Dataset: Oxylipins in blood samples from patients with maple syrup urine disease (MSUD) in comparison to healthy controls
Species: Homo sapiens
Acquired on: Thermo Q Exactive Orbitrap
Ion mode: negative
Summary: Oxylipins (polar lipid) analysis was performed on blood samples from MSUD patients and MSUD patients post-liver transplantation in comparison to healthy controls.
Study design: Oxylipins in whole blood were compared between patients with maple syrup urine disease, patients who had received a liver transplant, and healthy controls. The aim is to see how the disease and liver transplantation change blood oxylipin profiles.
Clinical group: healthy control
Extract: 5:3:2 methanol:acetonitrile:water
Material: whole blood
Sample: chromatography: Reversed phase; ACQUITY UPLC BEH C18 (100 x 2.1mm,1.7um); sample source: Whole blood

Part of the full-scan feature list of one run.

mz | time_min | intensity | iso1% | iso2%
634.334 | 4.86 | 3.3e5 | 35 | -
447.064 | 4.86 | 2.9e5 | 37 | 25
506.324 | 4.86 | 1.6e5 | 19 | -
183.012 | 4.86 | 1.5e5 | - | -
225.007 | 4.86 | 8.8e4 | - | -
692.415 | 4.86 | 7.5e4 | - | -
702.322 | 4.86 | 5.8e4 | - | -
504.274 | 4.86 | 5.1e4 | - | -
273.186 | 4.86 | 4.7e4 | - | -
556.318 | 4.87 | 1.8e5 | - | -
463.344 | 4.87 | 1.1e5 | 40 | -
257.212 | 4.87 | 6.6e4 | - | -
558.316 | 4.87 | 6.2e4 | - | -
507.351 | 4.87 | 5.9e4 | - | -
656.313 | 4.87 | 5.1e4 | - | -
612.260 | 4.88 | 1.9e5 | - | -
670.290 | 4.88 | 1.5e5 | 29 | -
233.154 | 4.88 | 1.1e5 | - | -
738.277 | 4.88 | 5.0e4 | - | -
788.511 | 4.88 | 4.4e4 | - | -
654.310 | 4.89 | 2.2e5 | - | -
634.373 | 4.89 | 1.8e5 | 63 | -
583.336 | 4.89 | 4.8e4 | - | -
517.391 | 4.89 | 4.4e4 | - | -
580.303 | 4.89 | 4.4e4 | - | -
135.084 | 4.89 | 2.3e5 | - | -
465.286 | 4.89 | 2.0e5 | 25 | -
557.320 | 4.89 | 1.9e5 | 20 | -
224.069 | 4.89 | 8.9e4 | - | -
588.308 | 4.89 | 8.8e4 | 35 | 43
496.268 | 4.89 | 7.7e4 | - | -
744.410 | 4.89 | 4.9e4 | - | -
434.239 | 4.89 | 4.8e4 | - | -
602.366 | 4.89 | 4.7e4 | - | -
566.311 | 4.90 | 3.4e5 | 28 | -
592.296 | 4.90 | 3.2e5 | 33 | -
632.357 | 4.90 | 1.8e5 | - | -
295.228 | 4.90 | 1.7e5 | 22 | -
495.746 | 4.90 | 1.2e5 | 52 | -
369.301 | 4.90 | 8.6e4 | - | -
135.334 | 4.90 | 6.3e4 | - | -
617.063 | 4.90 | 5.9e4 | - | -
570.341 | 4.90 | 5.6e4 | - | -
540.674 | 4.90 | 4.8e4 | - | -
409.237 | 4.90 | 4.7e4 | - | -
552.295 | 4.90 | 1.1e5 | - | -
613.263 | 4.90 | 8.3e4 | - | -
394.273 | 4.90 | 8.0e4 | 30 | -
648.351 | 4.90 | 7.5e4 | 36 | -
648.375 | 4.90 | 5.6e4 | - | -
460.284 | 4.91 | 1.9e5 | 27 | -
584.356 | 4.91 | 1.6e5 | 38 | -
655.312 | 4.91 | 1.0e5 | - | -
239.165 | 4.91 | 6.9e4 | - | -
547.286 | 4.91 | 8.9e4 | - | -
367.216 | 4.91 | 7.1e4 | - | -
633.362 | 4.91 | 7.0e4 | - | -
457.236 | 4.92 | 3.7e5 | 27 | -
624.291 | 4.92 | 8.7e4 | - | -
702.398 | 4.92 | 7.8e4 | 42 | -
325.274 | 4.92 | 6.1e4 | - | -
600.287 | 4.92 | 4.8e4 | - | -
676.306 | 4.93 | 3.4e5 | 33 | -
598.290 | 4.93 | 1.3e5 | - | -
656.378 | 4.93 | 1.1e5 | 38 | -
554.288 | 4.93 | 6.8e4 | - | -
422.268 | 4.93 | 6.0e4 | - | -
744.294 | 4.93 | 5.7e4 | - | -
572.337 | 4.93 | 5.3e4 | - | -
572.291 | 4.93 | 4.5e4 | - | -
341.270 | 4.93 | 1.5e5 | 28 | -
621.305 | 4.94 | 3.1e5 | 30 | -
552.331 | 4.94 | 1.5e5 | 29 | -
668.415 | 4.94 | 6.3e4 | - | -
709.387 | 4.94 | 6.1e4 | - | -
554.310 | 4.94 | 5.0e4 | - | -
570.284 | 4.94 | 3.3e5 | - | -
269.212 | 4.94 | 2.8e5 | 19 | -
536.300 | 4.94 | 2.5e5 | 29 | -
734.425 | 4.94 | 1.5e5 | 46 | -
698.425 | 4.94 | 1.3e5 | 44 | -
346.993 | 4.94 | 1.1e5 | - | -
750.456 | 4.94 | 6.2e4 | 41 | -
437.190 | 4.94 | 6.0e4 | - | -
706.356 | 4.94 | 5.4e4 | - | -
507.254 | 4.94 | 5.0e4 | 46 | -
685.321 | 4.94 | 4.9e4 | - | -
468.239 | 4.94 | 4.4e4 | - | -
546.283 | 4.95 | 3.1e5 | - | -
650.404 | 4.95 | 2.4e5 | 39 | -
393.172 | 4.95 | 1.7e5 | - | -
249.186 | 4.95 | 1.1e5 | - | -
652.384 | 4.95 | 9.2e4 | 40 | -
596.298 | 4.96 | 8.7e4 | - | -
706.429 | 4.96 | 7.4e4 | 43 | -
333.228 | 4.96 | 4.6e4 | - | -
676.382 | 4.96 | 5.6e4 | - | -
616.362 | 4.97 | 4.1e5 | 35 | 8
594.342 | 4.97 | 2.6e5 | 28 | -
281.248 | 4.97 | 1.6e5 | 24 | -
